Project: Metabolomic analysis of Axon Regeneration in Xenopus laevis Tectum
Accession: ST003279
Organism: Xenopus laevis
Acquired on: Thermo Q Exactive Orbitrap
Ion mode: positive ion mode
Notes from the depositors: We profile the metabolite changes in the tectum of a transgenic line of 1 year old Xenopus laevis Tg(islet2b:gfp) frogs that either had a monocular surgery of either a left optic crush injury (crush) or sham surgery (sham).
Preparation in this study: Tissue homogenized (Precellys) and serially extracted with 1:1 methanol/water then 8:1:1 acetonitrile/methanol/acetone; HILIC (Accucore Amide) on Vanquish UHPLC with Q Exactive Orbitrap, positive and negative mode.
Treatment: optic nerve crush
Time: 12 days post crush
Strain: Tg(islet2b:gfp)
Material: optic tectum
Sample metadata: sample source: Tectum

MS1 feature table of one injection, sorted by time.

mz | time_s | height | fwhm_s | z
796.5393 | 170 | 1.6e5 | 6 | -
812.5191 | 170 | 1.5e5 | 5 | -
255.1561 | 170 | 1.5e5 | 5 | -
380.2704 | 170 | 1.5e5 | 3 | -
218.1898 | 170 | 1.4e5 | 6 | -
543.2478 | 170 | 1.4e5 | 4 | -
208.1803 | 170 | 1.4e5 | 8 | -
614.4821 | 170 | 1.3e5 | 6 | -
234.1847 | 170 | 1.3e5 | 6 | -
400.3047 | 170 | 1.3e5 | 5 | -
774.5407 | 170 | 1.3e5 | 10 | -
408.2441 | 170 | 1.2e5 | 5 | -
974.5715 | 170 | 1.2e5 | 4 | -
782.4718 | 170 | 1.2e5 | 6 | -
556.4406 | 170 | 1.2e5 | 6 | -
87.0920 | 171 | 5.2e5 | 4 | -
789.4433 | 171 | 4.2e5 | 6 | 1
893.4694 | 171 | 3.5e5 | 4 | 1
378.2417 | 171 | 1.3e5 | 8 | -
87.1644 | 171 | 1.3e5 | 6 | -
675.3247 | 171 | 1.2e5 | 10 | -
372.2424 | 172 | 1.5e5 | 7 | -
256.1747 | 176 | 1.1e6 | 4 | -
324.1502 | 176 | 9.6e5 | 4 | -
123.0790 | 176 | 8.9e5 | 4 | -
81.0452 | 176 | 8.5e5 | 4 | -
95.0607 | 176 | 8.3e5 | 4 | -
75.1003 | 176 | 7.7e5 | 4 | -
271.2736 | 176 | 6.9e5 | 4 | -
205.0789 | 176 | 6.7e5 | 4 | -
240.1799 | 176 | 6.4e5 | 4 | -
212.1487 | 176 | 6.2e5 | 4 | -
376.3563 | 176 | 6.0e5 | 4 | -
280.0959 | 176 | 5.9e5 | 4 | -
124.0868 | 176 | 4.8e5 | 4 | -
308.2423 | 176 | 4.7e5 | 4 | -
69.0453 | 176 | 4.5e5 | 4 | -
222.1694 | 176 | 4.0e5 | 4 | -
376.2835 | 176 | 3.8e5 | 4 | -
97.0763 | 176 | 3.4e5 | 4 | -
